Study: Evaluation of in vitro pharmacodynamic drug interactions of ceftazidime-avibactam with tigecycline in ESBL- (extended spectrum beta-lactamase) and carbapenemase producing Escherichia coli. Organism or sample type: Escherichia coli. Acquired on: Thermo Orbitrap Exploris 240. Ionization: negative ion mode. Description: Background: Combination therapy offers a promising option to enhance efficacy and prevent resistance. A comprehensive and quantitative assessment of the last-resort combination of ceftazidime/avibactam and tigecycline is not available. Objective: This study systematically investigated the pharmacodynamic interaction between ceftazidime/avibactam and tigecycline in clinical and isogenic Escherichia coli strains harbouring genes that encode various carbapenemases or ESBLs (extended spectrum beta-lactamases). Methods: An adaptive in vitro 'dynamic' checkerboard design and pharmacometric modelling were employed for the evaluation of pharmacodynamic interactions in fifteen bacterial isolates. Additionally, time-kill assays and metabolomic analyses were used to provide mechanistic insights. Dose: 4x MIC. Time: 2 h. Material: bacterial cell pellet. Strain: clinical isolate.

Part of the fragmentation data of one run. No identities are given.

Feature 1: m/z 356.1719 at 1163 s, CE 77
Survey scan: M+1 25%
++++ over 70%: 52.3486 53.2473 58.3476 67.2104 95.4825 201.6496 219.2642 265.5880

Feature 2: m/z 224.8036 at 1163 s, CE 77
++++ over 70%: 126.9056 224.8035
++ 10 to 30%: 116.8721 201.1816

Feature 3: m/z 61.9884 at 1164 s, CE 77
++++ over 70%: 61.9885
+ up to 10%: 45.9935

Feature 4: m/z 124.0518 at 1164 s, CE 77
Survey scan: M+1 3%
++++ over 70%: 41.0146 82.0412 124.0511
+++ 30 to 70%: 82.0303
++ 10 to 30%: 43.0043

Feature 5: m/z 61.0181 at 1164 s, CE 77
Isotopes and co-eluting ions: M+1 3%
++++ over 70%: 61.0182
+ up to 10%: 60.9932

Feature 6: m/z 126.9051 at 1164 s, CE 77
++++ over 70%: 126.9053
+ up to 10%: 40.5249 44.9983 54.5471 57.2709 85.6404 91.7680 102.4579 105.8278

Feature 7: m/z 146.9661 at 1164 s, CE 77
++++ over 70%: 61.9885
+ up to 10%: 40.2125 45.9936

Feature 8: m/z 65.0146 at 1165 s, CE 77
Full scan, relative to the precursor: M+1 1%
++++ over 70%: 65.0146
+ up to 10%: 64.0068

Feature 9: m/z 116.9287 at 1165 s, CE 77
++++ over 70%: 116.9287
+++ 30 to 70%: 99.9259
+ up to 10%: 90.0098

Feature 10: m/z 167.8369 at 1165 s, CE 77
++++ over 70%: 132.8680
+ up to 10%: 44.6096 50.7824 52.0075 84.7608 167.8374

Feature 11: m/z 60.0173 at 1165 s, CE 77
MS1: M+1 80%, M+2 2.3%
++++ over 70%: 60.0173
+ up to 10%: 59.9855

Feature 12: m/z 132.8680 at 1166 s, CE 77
++++ over 70%: 132.8681
+ up to 10%: 65.0145 87.0755 106.0415

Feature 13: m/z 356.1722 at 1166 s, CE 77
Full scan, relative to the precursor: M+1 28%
++++ over 70%: 55.2201 70.1974 72.7387 73.7788 198.3760

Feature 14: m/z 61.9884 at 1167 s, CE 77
++++ over 70%: 61.9885
+ up to 10%: 45.9935

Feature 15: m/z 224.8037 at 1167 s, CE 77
++++ over 70%: 126.9051 224.8041
++ 10 to 30%: 79.2253 85.4817 94.8719 99.3371 125.4703

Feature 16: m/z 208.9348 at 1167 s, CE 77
++++ over 70%: 60.1930 137.2097 147.3333 148.6296

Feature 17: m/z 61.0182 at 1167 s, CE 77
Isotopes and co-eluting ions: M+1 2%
++++ over 70%: 61.0182
+ up to 10%: 60.9934

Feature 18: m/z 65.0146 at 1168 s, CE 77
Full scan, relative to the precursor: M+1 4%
++++ over 70%: 65.0146
+ up to 10%: 57.9654

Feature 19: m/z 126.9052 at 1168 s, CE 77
++++ over 70%: 126.9053
+ up to 10%: 44.9983 112.8879

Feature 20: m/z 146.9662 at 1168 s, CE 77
++++ over 70%: 61.9884
+ up to 10%: 57.9761

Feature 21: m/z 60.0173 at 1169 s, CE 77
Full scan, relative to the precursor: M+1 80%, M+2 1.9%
++++ over 70%: 60.0173
+ up to 10%: 59.9855

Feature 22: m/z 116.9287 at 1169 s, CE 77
++++ over 70%: 116.9288
+++ 30 to 70%: 99.9260

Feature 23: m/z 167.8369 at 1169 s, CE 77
++++ over 70%: 132.8681
+ up to 10%: 144.0104 149.9477 167.8373

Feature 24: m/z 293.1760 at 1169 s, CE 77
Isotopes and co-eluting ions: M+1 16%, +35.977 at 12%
++++ over 70%: 221.1550
+++ 30 to 70%: 220.1471 236.1057
+ up to 10%: 71.0140 192.1161 293.1797

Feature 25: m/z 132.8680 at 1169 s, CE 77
++++ over 70%: 132.8681
++ 10 to 30%: 65.0146

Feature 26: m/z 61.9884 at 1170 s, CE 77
++++ over 70%: 61.9885
+ up to 10%: 45.9935

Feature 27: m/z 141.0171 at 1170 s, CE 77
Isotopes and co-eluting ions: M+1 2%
++++ over 70%: 59.0140

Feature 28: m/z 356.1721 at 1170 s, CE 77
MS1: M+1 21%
++++ over 70%: 60.9722 61.9887 77.0209 204.7942 204.8635 224.9056 298.1089 328.9178

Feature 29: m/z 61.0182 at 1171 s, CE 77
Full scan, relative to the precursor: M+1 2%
++++ over 70%: 61.0182
+ up to 10%: 60.9934

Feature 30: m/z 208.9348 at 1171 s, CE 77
++++ over 70%: 139.1853 160.0814 165.0329

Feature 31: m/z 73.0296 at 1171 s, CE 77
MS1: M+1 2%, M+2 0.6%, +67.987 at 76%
++++ over 70%: 73.0296
+ up to 10%: 54.3688

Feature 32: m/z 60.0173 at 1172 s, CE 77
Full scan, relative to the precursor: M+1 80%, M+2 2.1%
++++ over 70%: 60.0173
+ up to 10%: 59.9854

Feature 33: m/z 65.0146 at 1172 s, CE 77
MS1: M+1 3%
++++ over 70%: 65.0146
+ up to 10%: 64.0069

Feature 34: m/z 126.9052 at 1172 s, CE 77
++++ over 70%: 126.9053
+ up to 10%: 43.5044 44.9981 67.6978 78.6807 78.7861

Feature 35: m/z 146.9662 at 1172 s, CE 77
++++ over 70%: 61.9884

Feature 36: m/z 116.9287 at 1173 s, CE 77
++++ over 70%: 116.9287
+++ 30 to 70%: 99.9260

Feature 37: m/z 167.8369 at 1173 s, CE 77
++++ over 70%: 132.8679
+ up to 10%: 43.6912 69.2436

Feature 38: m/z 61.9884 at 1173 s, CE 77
++++ over 70%: 61.9885
+ up to 10%: 45.9935

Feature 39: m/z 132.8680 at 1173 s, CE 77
++++ over 70%: 132.8680
++ 10 to 30%: 65.0148 106.0414
+ up to 10%: 53.0687 110.0864 114.0354

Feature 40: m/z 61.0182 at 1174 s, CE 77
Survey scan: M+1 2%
++++ over 70%: 61.0182
+ up to 10%: 60.9932

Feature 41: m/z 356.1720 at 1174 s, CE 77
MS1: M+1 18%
++++ over 70%: 81.2332 170.3070

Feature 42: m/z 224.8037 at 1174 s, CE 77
++++ over 70%: 126.9055 224.8031
++ 10 to 30%: 139.0867

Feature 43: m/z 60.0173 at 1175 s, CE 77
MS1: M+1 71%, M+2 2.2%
++++ over 70%: 60.0173
+ up to 10%: 59.9855

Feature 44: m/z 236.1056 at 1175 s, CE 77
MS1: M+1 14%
++++ over 70%: 236.1050
+++ 30 to 70%: 116.9290 177.0920 192.1171
++ 10 to 30%: 59.0541 134.9446

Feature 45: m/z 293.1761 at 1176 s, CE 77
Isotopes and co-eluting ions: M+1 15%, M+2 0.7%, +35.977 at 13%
++++ over 70%: 221.1549 236.1057
+++ 30 to 70%: 220.1471
+ up to 10%: 71.0141 192.1159 293.1782

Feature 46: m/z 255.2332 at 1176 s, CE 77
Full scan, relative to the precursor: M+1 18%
++++ over 70%: 255.2332
+ up to 10%: 58.0320

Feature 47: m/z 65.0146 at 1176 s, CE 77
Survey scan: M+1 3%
++++ over 70%: 65.0146
+ up to 10%: 56.9516

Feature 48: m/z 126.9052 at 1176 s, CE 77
++++ over 70%: 126.9053
+ up to 10%: 44.9983 59.0139 104.0662

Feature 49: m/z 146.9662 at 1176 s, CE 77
++++ over 70%: 61.9885

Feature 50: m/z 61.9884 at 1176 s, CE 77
++++ over 70%: 61.9885
+ up to 10%: 45.9935

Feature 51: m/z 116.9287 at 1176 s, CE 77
++++ over 70%: 116.9287
+++ 30 to 70%: 99.9259
+ up to 10%: 90.0099

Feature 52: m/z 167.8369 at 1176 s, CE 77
++++ over 70%: 132.8681
++ 10 to 30%: 47.3076 49.8072 63.7929
+ up to 10%: 40.3489 93.9797 114.4855

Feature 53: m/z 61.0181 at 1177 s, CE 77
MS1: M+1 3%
++++ over 70%: 61.0182
+ up to 10%: 60.9933

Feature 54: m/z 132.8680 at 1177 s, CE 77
++++ over 70%: 132.8682
++ 10 to 30%: 65.0146 106.0414
+ up to 10%: 91.0306

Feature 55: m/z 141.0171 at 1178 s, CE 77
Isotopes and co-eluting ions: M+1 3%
++++ over 70%: 59.0139

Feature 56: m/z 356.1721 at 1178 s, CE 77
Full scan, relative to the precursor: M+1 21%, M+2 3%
++++ over 70%: 52.9978 131.9802 153.0403
+++ 30 to 70%: 64.9930

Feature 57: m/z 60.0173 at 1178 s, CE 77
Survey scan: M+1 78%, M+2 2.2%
++++ over 70%: 60.0173
+ up to 10%: 59.9855

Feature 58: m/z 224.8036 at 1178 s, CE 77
++++ over 70%: 224.8033
+++ 30 to 70%: 126.9050
++ 10 to 30%: 175.7582
+ up to 10%: 103.3210

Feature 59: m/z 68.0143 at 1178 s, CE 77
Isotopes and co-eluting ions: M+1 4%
++++ over 70%: 68.0143
+++ 30 to 70%: 50.0036

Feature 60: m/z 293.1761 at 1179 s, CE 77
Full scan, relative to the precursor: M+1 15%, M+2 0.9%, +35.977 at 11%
++++ over 70%: 221.1550 236.1056
+++ 30 to 70%: 220.1472
+ up to 10%: 71.0139 96.9605 192.1156 293.1782

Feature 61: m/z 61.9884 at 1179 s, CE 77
++++ over 70%: 61.9885
+ up to 10%: 45.9936

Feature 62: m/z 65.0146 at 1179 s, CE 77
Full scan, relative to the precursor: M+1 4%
++++ over 70%: 65.0147
+ up to 10%: 64.0068

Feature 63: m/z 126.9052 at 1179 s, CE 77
++++ over 70%: 126.9053
+ up to 10%: 44.9982 51.9629

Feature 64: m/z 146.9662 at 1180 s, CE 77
++++ over 70%: 61.9885
+ up to 10%: 45.9936 120.0575

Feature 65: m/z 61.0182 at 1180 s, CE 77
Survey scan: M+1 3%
++++ over 70%: 61.0181
+ up to 10%: 60.9931

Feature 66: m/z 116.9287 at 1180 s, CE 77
++++ over 70%: 116.9287
++ 10 to 30%: 99.9260
+ up to 10%: 77.2505 90.0100

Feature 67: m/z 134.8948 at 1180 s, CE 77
++++ over 70%: 134.8949
++ 10 to 30%: 99.9258
+ up to 10%: 54.6712 88.1675

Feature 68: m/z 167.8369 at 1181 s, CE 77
++++ over 70%: 132.8681
++ 10 to 30%: 167.8362
+ up to 10%: 43.2188 46.6452 62.7271 144.4798

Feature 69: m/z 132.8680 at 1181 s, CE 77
++++ over 70%: 132.8681
+ up to 10%: 42.5502 48.1913 54.3304 79.4272 126.8513

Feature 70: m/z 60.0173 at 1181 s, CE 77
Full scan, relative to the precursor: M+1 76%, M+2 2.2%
++++ over 70%: 60.0173
+ up to 10%: 59.9855

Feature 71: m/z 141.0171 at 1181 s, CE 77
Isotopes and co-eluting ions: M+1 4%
++++ over 70%: 59.0139

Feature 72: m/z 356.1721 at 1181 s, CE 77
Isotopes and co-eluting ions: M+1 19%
++++ over 70%: 79.0812 115.3100 130.5794 312.8202
+++ 30 to 70%: 297.1464

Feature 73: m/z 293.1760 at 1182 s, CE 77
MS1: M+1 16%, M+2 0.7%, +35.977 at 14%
++++ over 70%: 221.1549 236.1057
+++ 30 to 70%: 220.1472
+ up to 10%: 71.0139 192.1150 293.1790

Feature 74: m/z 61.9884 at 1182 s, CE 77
++++ over 70%: 61.9885
+ up to 10%: 45.9935

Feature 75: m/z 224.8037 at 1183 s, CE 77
++++ over 70%: 224.8038
+++ 30 to 70%: 126.9050
++ 10 to 30%: 67.8304
+ up to 10%: 73.1430 96.6524 103.2857 122.6202

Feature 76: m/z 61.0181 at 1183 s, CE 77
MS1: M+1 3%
++++ over 70%: 61.0182
+ up to 10%: 60.9933

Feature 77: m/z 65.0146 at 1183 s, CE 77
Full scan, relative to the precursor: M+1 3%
++++ over 70%: 65.0146
+ up to 10%: 64.0069

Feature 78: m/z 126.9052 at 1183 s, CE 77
++++ over 70%: 126.9053
+ up to 10%: 40.2063 44.9982 51.2478 68.6943

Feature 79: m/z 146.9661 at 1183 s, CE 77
++++ over 70%: 61.9885
+ up to 10%: 45.9936 105.0459

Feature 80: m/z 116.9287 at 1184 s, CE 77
++++ over 70%: 116.9287
+++ 30 to 70%: 99.9259
+ up to 10%: 102.4436 107.4365

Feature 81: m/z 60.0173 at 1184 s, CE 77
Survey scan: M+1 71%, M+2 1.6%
++++ over 70%: 60.0173
+ up to 10%: 59.9855

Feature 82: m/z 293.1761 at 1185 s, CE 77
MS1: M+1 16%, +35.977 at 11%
++++ over 70%: 221.1548
+++ 30 to 70%: 220.1471 236.1055
+ up to 10%: 71.0141 192.1156 293.1779

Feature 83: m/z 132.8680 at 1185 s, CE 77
++++ over 70%: 132.8683
++ 10 to 30%: 65.0147 106.0415
+ up to 10%: 65.9051 92.0258

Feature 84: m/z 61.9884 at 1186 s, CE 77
++++ over 70%: 61.9885
+ up to 10%: 45.9935

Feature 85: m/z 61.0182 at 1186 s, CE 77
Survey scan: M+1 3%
++++ over 70%: 61.0182
+ up to 10%: 58.0543

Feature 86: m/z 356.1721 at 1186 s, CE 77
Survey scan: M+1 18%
++++ over 70%: 61.9886 69.4238 115.4700 118.5658 332.7117

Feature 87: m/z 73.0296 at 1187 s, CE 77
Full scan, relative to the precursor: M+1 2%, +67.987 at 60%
++++ over 70%: 73.0297
+ up to 10%: 40.7248

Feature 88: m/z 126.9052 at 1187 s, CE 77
++++ over 70%: 126.9053
+ up to 10%: 44.9983 67.9413 112.0975

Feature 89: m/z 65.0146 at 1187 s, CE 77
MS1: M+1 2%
++++ over 70%: 65.0146
+ up to 10%: 50.1108

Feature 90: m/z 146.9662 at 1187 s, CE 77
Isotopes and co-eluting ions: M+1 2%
++++ over 70%: 61.9885

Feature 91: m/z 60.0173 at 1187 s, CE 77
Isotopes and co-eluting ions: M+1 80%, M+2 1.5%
++++ over 70%: 60.0173
+ up to 10%: 59.9855
